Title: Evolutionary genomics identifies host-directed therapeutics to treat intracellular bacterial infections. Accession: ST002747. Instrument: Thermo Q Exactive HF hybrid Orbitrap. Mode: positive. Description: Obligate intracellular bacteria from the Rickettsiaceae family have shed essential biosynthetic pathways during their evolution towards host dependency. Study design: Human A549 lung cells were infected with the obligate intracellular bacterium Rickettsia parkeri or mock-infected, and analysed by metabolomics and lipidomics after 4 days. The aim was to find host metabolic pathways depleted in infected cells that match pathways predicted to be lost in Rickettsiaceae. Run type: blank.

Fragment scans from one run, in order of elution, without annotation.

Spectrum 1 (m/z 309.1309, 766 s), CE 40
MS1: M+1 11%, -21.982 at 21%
59.0501 (8), 191.1427 (7), 207.8900 (6), 309.1317 (100)

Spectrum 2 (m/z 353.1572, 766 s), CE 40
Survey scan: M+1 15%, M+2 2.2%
57.0530 (3), 80.9487 (15), 90.9772 (11), 105.9669 (3), 248.8815 (3), 301.7747 (4), 311.7265 (3), 353.1573 (100)

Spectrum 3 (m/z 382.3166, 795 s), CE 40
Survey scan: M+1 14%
62.6408 (67), 66.4863 (67), 147.8135 (66), 164.6842 (76), 301.7857 (100), 335.5066 (84), 336.1082 (70)

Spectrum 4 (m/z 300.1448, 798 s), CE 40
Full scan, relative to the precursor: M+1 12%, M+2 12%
93.0579 (8), 106.0657 (49), 282.1340 (4), 300.1447 (100)

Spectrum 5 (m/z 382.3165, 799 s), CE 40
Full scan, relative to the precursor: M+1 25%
73.0984 (52), 199.7820 (51), 284.0085 (55), 301.7892 (100)

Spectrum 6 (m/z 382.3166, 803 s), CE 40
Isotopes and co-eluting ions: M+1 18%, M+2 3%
61.5711 (57), 61.6541 (53), 103.0763 (76), 126.1503 (62), 145.5585 (65), 155.2129 (56), 157.2334 (58), 301.8029 (100)

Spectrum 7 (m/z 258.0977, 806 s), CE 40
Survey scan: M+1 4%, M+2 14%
73.0380 (5), 93.0584 (8), 106.0657 (49), 127.9733 (5), 186.0591 (8), 258.0968 (100)

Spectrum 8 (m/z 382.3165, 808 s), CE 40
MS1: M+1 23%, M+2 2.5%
57.4177 (55), 76.4400 (51), 78.5599 (51), 103.0765 (98), 301.8026 (100)

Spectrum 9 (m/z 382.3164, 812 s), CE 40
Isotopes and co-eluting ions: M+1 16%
63.0223 (65), 128.0863 (63), 301.8020 (100), 322.6786 (60), 377.3923 (65)

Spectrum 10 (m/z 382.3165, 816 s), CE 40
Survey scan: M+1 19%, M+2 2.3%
54.1357 (40), 55.2976 (44), 66.0429 (51), 85.8115 (47), 103.0764 (58), 105.2950 (58), 172.3913 (47), 177.5855 (50), 301.7955 (100), 316.5986 (48)

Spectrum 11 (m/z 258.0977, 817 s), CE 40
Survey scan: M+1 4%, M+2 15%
93.0584 (17), 106.0658 (49), 234.0601 (5), 250.8440 (6), 258.0964 (100)

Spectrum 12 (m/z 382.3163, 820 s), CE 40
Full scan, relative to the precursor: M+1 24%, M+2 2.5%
96.8590 (83), 158.1967 (76), 233.0715 (86), 301.7766 (97), 301.8111 (100)

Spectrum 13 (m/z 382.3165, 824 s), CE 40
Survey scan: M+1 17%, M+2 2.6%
54.7050 (56), 151.9034 (57), 165.7272 (55), 171.6019 (47), 301.7625 (54), 301.8016 (100)

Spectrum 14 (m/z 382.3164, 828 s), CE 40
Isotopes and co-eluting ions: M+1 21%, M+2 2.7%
93.6368 (44), 104.3368 (45), 114.2996 (41), 123.0160 (42), 301.7875 (100)

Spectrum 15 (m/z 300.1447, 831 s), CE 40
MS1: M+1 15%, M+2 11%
89.0606 (2), 93.0580 (9), 106.0659 (47), 282.1343 (4), 300.1449 (100)

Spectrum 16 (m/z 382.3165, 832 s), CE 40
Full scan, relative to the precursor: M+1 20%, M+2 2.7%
59.9846 (40), 194.2713 (39), 301.7973 (100), 347.2854 (46)

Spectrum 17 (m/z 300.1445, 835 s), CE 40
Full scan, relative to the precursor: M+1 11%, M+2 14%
63.9740 (2), 93.0581 (8), 106.0657 (44), 282.1349 (4), 300.1450 (100)

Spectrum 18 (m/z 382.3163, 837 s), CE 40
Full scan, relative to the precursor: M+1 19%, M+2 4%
103.0762 (97), 186.0950 (54), 301.7793 (100), 382.3140 (84)

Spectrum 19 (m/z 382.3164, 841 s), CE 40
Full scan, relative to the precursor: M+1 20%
56.1553 (57), 56.2870 (50), 72.2100 (60), 80.1468 (56), 103.0764 (61), 120.7244 (52), 127.4098 (55), 131.2374 (54), 154.4707 (59), 301.8071 (100), 309.0614 (56)

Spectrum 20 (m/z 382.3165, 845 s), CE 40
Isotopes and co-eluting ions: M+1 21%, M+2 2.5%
62.9869 (62), 202.7822 (64), 301.7819 (100), 361.0944 (60)

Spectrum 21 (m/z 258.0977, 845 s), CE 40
93.0581 (16), 106.0658 (49), 186.0589 (10), 258.0969 (100)

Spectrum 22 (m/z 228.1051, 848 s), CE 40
186.0584 (28), 201.1748 (6), 228.1053 (100)

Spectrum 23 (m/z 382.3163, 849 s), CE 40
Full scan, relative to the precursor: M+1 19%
162.2126 (57), 180.8766 (69), 229.0565 (61), 301.7859 (100)

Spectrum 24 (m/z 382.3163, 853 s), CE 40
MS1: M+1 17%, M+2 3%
63.0485 (77), 80.0988 (69), 171.8125 (71), 301.7804 (83), 301.8125 (100)

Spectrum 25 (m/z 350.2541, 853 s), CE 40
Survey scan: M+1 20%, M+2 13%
81.9736 (15), 103.9814 (15), 105.0737 (87), 107.0525 (21), 133.1049 (84), 171.1200 (100), 284.1424 (15), 350.2528 (53)

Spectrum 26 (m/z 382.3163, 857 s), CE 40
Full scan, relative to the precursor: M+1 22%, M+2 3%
103.0765 (100), 144.1817 (64), 301.7717 (75), 301.8056 (87), 382.3216 (92)

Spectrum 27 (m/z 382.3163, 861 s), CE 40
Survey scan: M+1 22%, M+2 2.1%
79.0998 (73), 103.0766 (98), 146.9719 (76), 301.8061 (100), 382.3129 (91)

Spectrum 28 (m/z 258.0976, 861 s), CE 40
83.9535 (5), 93.0586 (11), 106.0657 (50), 114.1131 (6), 186.0594 (10), 196.8246 (5), 245.3059 (6), 258.0966 (100)

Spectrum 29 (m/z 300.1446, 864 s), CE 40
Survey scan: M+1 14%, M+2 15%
89.0603 (3), 93.0581 (9), 106.0657 (44), 282.1370 (4), 300.1451 (100)

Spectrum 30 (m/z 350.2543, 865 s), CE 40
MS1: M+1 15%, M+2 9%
88.0381 (14), 105.0736 (78), 107.0531 (17), 109.0324 (18), 115.0949 (19), 133.1050 (64), 135.0848 (16), 143.0890 (18), 171.1202 (100), 218.1585 (20), 234.0575 (16), 324.1314 (16), 350.2551 (49)

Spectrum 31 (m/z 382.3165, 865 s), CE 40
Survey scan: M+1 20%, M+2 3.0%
53.9850 (31), 103.0764 (77), 104.8858 (35), 187.8044 (44), 270.1523 (36), 301.7893 (100)

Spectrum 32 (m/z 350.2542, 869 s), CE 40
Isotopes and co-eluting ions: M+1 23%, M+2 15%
67.8901 (11), 105.0738 (78), 107.0529 (17), 110.8915 (13), 133.1049 (69), 170.1707 (13), 171.1202 (100), 218.1584 (16), 301.7856 (23), 350.2546 (37)

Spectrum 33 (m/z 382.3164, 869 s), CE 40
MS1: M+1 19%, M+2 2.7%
66.9348 (44), 86.0253 (42), 103.0761 (76), 239.1300 (43), 241.1802 (43), 262.7743 (44), 301.7863 (100), 302.1795 (46), 336.1898 (44), 382.3178 (84)

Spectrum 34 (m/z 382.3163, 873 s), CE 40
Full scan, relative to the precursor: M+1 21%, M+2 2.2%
103.0757 (62), 115.0402 (48), 187.2060 (43), 197.7638 (48), 294.0438 (44), 301.7838 (100)

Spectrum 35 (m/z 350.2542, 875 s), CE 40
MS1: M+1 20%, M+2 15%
95.0570 (15), 105.0737 (82), 115.0933 (18), 133.1047 (94), 143.0892 (20), 171.1204 (100), 218.1591 (27), 301.7815 (20), 301.8185 (22), 350.2545 (36)

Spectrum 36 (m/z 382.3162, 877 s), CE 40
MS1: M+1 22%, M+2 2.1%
52.9359 (63), 56.9391 (56), 61.0758 (59), 103.0760 (100), 301.7788 (72), 304.2878 (67), 377.6691 (64)

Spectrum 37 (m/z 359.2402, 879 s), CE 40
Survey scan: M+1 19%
79.9125 (8), 86.0244 (11), 164.1901 (9), 201.9575 (9), 249.1562 (8), 301.7847 (13), 310.2957 (9), 316.0812 (8), 359.2404 (100)

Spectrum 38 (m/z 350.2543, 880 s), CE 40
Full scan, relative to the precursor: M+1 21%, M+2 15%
71.9849 (19), 78.0675 (16), 81.0151 (17), 105.0735 (94), 109.0325 (16), 133.1050 (84), 171.1199 (100), 218.1575 (27), 301.8039 (19), 350.2539 (45)

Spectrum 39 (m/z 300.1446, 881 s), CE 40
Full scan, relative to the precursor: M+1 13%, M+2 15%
93.0580 (10), 106.0659 (40), 170.8713 (2), 282.1341 (5), 300.1451 (100)

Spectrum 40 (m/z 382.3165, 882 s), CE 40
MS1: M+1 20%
103.0763 (100), 105.8998 (46), 115.8903 (47), 181.9267 (47), 301.7967 (91), 368.1335 (52)

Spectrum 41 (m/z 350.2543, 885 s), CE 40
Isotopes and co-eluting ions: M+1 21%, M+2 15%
56.0507 (15), 105.0736 (79), 107.0532 (14), 133.1049 (56), 171.1202 (100), 218.1565 (25), 219.0706 (14), 301.7931 (24), 350.2556 (37)

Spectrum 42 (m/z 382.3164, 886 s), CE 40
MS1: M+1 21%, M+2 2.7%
72.0600 (44), 103.0762 (100), 165.0811 (37), 167.9950 (38), 301.7986 (89)

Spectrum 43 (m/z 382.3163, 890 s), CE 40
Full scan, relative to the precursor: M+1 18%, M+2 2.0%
67.0850 (28), 67.9158 (34), 112.0469 (28), 301.8002 (100), 348.2528 (33)

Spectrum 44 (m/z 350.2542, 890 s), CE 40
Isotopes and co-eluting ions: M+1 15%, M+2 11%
100.0732 (17), 105.0736 (82), 107.0530 (17), 113.0609 (17), 117.9961 (17), 133.1047 (86), 135.0844 (15), 171.1199 (100), 218.1576 (34), 301.8011 (31), 350.2560 (39)

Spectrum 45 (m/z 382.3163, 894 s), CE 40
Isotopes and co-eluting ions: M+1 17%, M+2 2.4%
103.0763 (100), 154.0009 (60), 239.1195 (57), 301.8055 (73)

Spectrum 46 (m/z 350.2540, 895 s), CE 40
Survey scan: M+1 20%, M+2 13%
68.0415 (13), 77.9990 (15), 105.0737 (84), 114.0649 (14), 133.1048 (72), 143.0893 (28), 171.1201 (100), 218.1579 (15), 301.7882 (29), 346.3458 (15), 350.2546 (52)
